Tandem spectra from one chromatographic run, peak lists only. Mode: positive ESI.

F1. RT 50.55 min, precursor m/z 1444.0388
(706.645 19%),(720.641 12%),(737.849 5%),(738.712 5%),(962.594 7%),(963.551 6%),(977.532 5%),(1090.716 84%),(1091.619 100%),(1092.623 6%),(1182.260 4%),(1183.221 5%)

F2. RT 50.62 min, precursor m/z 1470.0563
(706.641 100%),(707.656 7%),(720.747 12%),(763.708 6%),(764.689 95%),(778.832 10%),(889.710 4%),(947.765 8%),(1116.695 21%),(1117.649 11%),(1411.144 5%)

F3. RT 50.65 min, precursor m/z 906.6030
(184.111 11%),(281.130 13%),(307.058 12%),(355.177 18%),(429.188 46%),(430.174 17%),(504.402 16%),(598.514 15%),(599.691 29%),(605.627 16%),(622.578 19%),(627.253 16%),(628.737 11%),(635.660 11%),(638.517 19%),(661.614 14%),(720.775 28%),(721.787 16%),(723.778 14%),(739.839 19%),(750.274 12%),(765.833 19%),(784.632 15%),(808.951 20%),(846.720 25%),(871.938 32%),(888.794 100%),(889.829 24%)

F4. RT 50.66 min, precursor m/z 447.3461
(99.103 17%),(141.110 68%),(148.991 5%),(289.110 100%),(307.197 33%),(431.170 6%)

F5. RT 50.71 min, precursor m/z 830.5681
(184.094 100%),(308.134 16%),(385.378 39%),(446.406 69%),(450.409 6%),(574.350 5%),(635.735 4%),(689.716 5%),(770.568 21%),(771.676 5%),(772.610 6%),(812.732 62%)

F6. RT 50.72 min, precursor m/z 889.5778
(629.685 12%),(704.708 19%),(706.640 100%),(757.735 4%),(758.690 14%),(871.743 8%)

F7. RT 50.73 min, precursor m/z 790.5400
(184.091 6%),(603.662 13%),(604.699 18%),(605.660 100%),(649.636 21%)

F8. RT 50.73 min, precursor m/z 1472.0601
(496.414 5%),(706.715 69%),(707.692 63%),(708.641 14%),(720.742 13%),(721.752 11%),(764.741 64%),(765.751 100%),(766.804 34%),(778.710 8%),(779.789 11%),(780.787 5%),(889.877 5%),(890.879 6%),(947.897 5%),(948.864 4%),(1202.150 5%)

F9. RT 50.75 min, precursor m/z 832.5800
(184.111 100%),(185.062 5%),(389.414 17%),(444.380 31%),(609.657 5%),(772.630 7%),(814.778 36%)

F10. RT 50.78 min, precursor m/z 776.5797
(184.109 100%),(591.681 27%),(635.625 37%),(758.700 73%)

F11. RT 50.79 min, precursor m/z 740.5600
(184.066 100%),(599.613 30%)

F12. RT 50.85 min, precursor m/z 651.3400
(277.276 8%),(295.280 62%),(322.031 32%),(341.354 17%),(367.345 4%),(632.539 6%),(634.289 100%)

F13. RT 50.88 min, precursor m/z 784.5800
(184.105 100%),(185.105 27%),(186.114 9%),(262.130 4%),(643.686 19%),(723.655 5%),(766.731 9%)

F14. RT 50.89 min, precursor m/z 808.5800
(184.040 100%),(185.061 27%),(186.088 10%),(307.271 4%),(613.675 27%),(623.614 5%),(667.633 11%),(790.710 9%)

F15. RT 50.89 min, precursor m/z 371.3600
(135.179 56%),(137.103 21%),(147.178 44%),(148.146 64%),(164.203 36%),(165.144 26%),(190.205 82%),(191.165 69%),(217.222 58%),(231.262 64%),(258.326 100%),(260.318 96%),(286.318 21%),(288.336 83%)

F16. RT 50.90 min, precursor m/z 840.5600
(544.440 6%),(653.671 11%),(654.711 16%),(655.657 100%),(709.701 5%)

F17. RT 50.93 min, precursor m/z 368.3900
(81.094 6%),(95.110 14%),(121.100 8%),(133.130 8%),(135.085 31%),(147.101 24%),(149.102 30%),(161.070 35%),(173.220 7%),(175.162 26%),(177.138 7%),(189.183 32%),(193.226 10%),(201.236 22%),(203.202 43%),(205.226 13%),(215.183 35%),(217.257 14%),(221.228 8%),(229.191 30%),(243.217 100%),(245.311 20%),(247.286 28%),(257.257 61%),(259.248 61%),(275.310 8%),(285.278 21%),(313.342 12%)

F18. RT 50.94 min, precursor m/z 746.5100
(184.128 13%),(339.405 9%),(362.369 100%),(385.413 35%),(386.367 15%),(605.669 5%),(728.666 24%)

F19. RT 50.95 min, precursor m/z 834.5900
(184.125 100%),(185.097 28%),(186.117 8%),(208.020 5%),(594.456 10%),(627.686 5%),(649.654 24%),(747.649 9%),(816.738 20%)

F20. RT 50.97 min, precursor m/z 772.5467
(184.043 30%),(195.000 4%),(361.321 5%),(386.377 13%),(388.385 5%),(502.356 100%),(578.729 4%),(587.672 5%),(600.629 6%),(631.600 11%),(713.691 5%),(714.604 7%),(740.751 21%),(754.764 23%)

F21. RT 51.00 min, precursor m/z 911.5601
(283.016 47%),(629.668 24%),(651.666 100%),(669.651 5%),(780.751 4%),(893.715 5%)

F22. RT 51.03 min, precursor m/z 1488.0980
(706.667 75%),(720.670 12%),(732.784 6%),(756.732 5%),(780.739 4%),(781.905 10%),(782.712 100%),(796.762 15%),(889.727 5%),(965.813 7%),(1429.233 6%)

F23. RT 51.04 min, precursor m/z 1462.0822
(706.697 86%),(720.704 13%),(756.682 100%),(757.376 6%),(770.738 16%),(889.837 4%),(939.745 6%),(1403.202 5%)

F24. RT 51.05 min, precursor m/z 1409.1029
(703.693 63%),(706.648 69%),(720.701 8%),(889.724 100%)

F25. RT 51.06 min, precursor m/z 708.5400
(184.073 100%),(185.077 26%),(186.078 10%)

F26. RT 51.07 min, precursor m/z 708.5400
(184.069 100%),(185.075 30%),(186.092 12%)

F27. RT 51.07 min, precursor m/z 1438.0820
(706.682 91%),(707.669 34%),(720.707 15%),(721.715 6%),(732.724 100%),(733.665 37%),(746.672 15%),(747.720 6%),(889.737 6%),(915.726 6%),(1379.213 4%)

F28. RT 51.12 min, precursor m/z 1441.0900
(706.731 52%),(707.738 94%),(708.721 57%),(709.713 10%),(720.711 8%),(721.721 14%),(722.749 10%),(732.747 54%),(733.750 100%),(734.713 69%),(735.695 12%),(746.748 8%),(747.752 16%),(748.755 12%),(890.792 6%),(891.844 5%),(916.882 5%),(917.810 5%),(1381.247 10%)

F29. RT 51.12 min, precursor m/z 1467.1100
(732.790 54%),(733.743 100%),(734.651 61%),(735.639 10%),(746.752 8%),(747.708 15%),(748.679 10%),(916.768 6%),(917.754 5%),(1407.223 5%)

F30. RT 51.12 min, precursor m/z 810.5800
(184.073 100%),(185.077 29%),(186.078 23%),(187.081 4%)

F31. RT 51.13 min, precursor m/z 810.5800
(184.026 100%),(185.017 40%),(186.068 32%),(187.057 6%)

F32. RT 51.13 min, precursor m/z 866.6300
(184.164 6%),(568.533 12%),(679.863 6%),(680.753 7%),(681.749 43%),(733.733 6%),(734.756 37%),(735.714 100%),(736.315 4%),(807.937 7%),(808.888 17%),(834.748 6%),(848.776 21%)

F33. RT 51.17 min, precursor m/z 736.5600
(184.073 100%),(185.077 44%),(186.078 45%),(187.081 12%)

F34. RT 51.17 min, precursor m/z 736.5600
(184.037 100%),(185.036 50%),(186.033 54%),(187.031 16%)

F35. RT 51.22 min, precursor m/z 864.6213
(679.663 30%),(732.762 20%),(733.657 100%),(806.683 8%)

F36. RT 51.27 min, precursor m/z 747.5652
(184.111 73%),(198.138 10%),(364.387 6%),(563.924 12%),(565.676 28%),(689.547 100%),(690.204 5%),(730.745 32%),(731.784 5%)

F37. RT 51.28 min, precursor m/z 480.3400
(184.126 100%),(185.152 7%),(242.153 4%),(339.319 25%),(462.544 15%),(463.474 6%)

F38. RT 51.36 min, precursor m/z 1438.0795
(706.664 92%),(720.692 14%),(732.689 100%),(746.705 17%),(889.668 7%),(915.756 7%),(1379.371 4%)

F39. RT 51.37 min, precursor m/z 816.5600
(184.075 8%),(629.693 12%),(630.697 17%),(631.699 100%)

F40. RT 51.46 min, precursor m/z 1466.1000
(732.694 82%),(733.658 100%),(734.661 20%),(746.687 13%),(747.705 16%),(915.763 5%),(916.774 7%),(1406.116 5%)

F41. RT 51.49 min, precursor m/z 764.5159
(184.096 70%),(227.230 14%),(255.269 14%),(283.313 19%),(476.450 5%),(623.639 100%),(635.921 4%),(704.667 10%),(705.642 8%),(746.713 8%)

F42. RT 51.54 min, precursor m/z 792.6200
(184.068 100%),(185.070 16%),(186.205 6%),(401.401 6%),(607.695 6%),(623.653 7%),(629.753 5%),(650.682 4%),(651.696 37%),(694.675 27%),(732.793 21%),(733.635 17%),(774.694 51%),(775.628 5%)

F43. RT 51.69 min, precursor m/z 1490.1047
(732.699 93%),(733.687 31%),(734.690 4%),(746.729 15%),(747.701 5%),(757.866 9%),(758.721 100%),(759.708 35%),(772.735 15%),(773.808 5%),(915.765 7%),(941.774 7%),(1431.227 4%)

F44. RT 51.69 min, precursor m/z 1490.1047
(732.667 96%),(733.678 18%),(746.682 14%),(755.720 4%),(756.718 20%),(757.696 23%),(758.696 100%),(772.741 16%),(915.724 5%),(941.836 5%),(1431.271 6%)

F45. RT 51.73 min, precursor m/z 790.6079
(184.089 62%),(526.524 9%),(603.673 5%),(605.660 43%),(649.653 66%),(692.805 6%),(732.656 100%)

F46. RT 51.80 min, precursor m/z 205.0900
(102.889 100%),(109.018 88%),(114.957 89%),(121.100 98%),(159.116 90%),(162.070 82%),(163.116 83%)

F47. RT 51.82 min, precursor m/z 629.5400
(145.140 8%),(159.157 6%),(161.123 8%),(163.161 11%),(173.094 5%),(175.168 9%),(177.207 5%),(187.176 7%),(189.170 9%),(201.209 8%),(203.190 8%),(215.219 6%),(225.229 4%),(229.222 5%),(247.293 4%),(261.180 6%),(267.289 22%),(271.291 17%),(289.321 25%),(327.269 10%),(341.387 93%),(342.401 19%),(345.354 100%),(505.750 9%),(537.610 5%),(555.644 15%),(573.649 6%),(611.696 13%)

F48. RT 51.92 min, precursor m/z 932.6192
(364.272 26%),(383.453 11%),(599.632 24%),(605.679 5%),(728.650 4%),(731.718 11%),(735.780 5%),(746.597 100%),(747.694 7%),(748.906 5%),(749.759 16%),(762.579 5%),(791.807 5%),(872.742 9%),(873.812 17%),(897.856 9%),(913.232 5%),(914.755 58%),(915.730 13%)

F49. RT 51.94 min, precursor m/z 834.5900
(184.139 100%),(185.109 28%),(186.070 10%)

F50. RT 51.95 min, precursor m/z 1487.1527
(704.802 4%),(705.761 52%),(754.688 9%),(755.734 4%),(782.737 94%),(783.765 5%),(796.843 11%),(965.818 100%),(966.869 8%)

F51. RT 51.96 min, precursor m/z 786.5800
(184.073 100%),(185.077 38%),(186.078 39%),(187.081 8%)

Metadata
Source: Mus musculus; MERS coronavirus
Instrument: LTQ Orbitrap Velos
Material: lung
Strain: C57BL/6J-hDPP4
Time: day 2
Treatment: icMERS-CoV MA1 infection, 5x10^4 pfu
Dose: 5x10^4 pfu
Method: lipidomics LC-MS/MS positive mode, LTQ Orbitrap Velos, HSS T3
Title: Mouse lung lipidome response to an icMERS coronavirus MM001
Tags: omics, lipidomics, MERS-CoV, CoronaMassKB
